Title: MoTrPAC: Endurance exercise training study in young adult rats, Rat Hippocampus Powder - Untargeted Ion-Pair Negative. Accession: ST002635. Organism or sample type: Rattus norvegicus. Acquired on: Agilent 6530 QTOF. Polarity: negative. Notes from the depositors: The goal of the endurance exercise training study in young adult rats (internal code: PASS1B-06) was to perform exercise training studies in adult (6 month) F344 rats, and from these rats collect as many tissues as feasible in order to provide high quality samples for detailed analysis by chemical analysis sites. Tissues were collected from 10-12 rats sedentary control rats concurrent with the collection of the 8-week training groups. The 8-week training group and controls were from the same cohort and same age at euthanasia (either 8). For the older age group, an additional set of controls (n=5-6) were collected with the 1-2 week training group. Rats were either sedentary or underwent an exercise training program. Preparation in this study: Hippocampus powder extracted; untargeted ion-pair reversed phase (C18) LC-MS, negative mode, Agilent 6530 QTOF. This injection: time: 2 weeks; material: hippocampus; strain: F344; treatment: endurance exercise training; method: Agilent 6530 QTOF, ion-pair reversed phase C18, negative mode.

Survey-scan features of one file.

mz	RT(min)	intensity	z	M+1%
1074.019	17.19	2.8e4	2	103
1116.511	17.19	1.1e4	2	108
1084.033	17.20	2.3e4	2	107
729.647	17.30	8.1e3	-	-
668.628	17.32	2.4e4	-	-
809.601	17.35	5.7e4	-	-
727.645	17.39	3.1e4	-	-
732.623	17.39	1.8e4	-	-
790.580	17.40	3.4e4	-	-
728.596	17.40	1.3e4	-	-
730.621	17.44	6.9e4	-	-
808.599	17.45	9.2e4	-	-
764.551	17.45	7.3e3	-	-
787.609	17.47	3.2e4	-	-
810.600	17.47	2.8e4	-	-
667.625	17.49	4.5e4	-	-
731.623	17.49	4.0e4	-	-
727.592	17.49	2.2e4	-	-
822.611	17.49	1.1e4	1	68
869.571	17.49	1.0e4	-	-
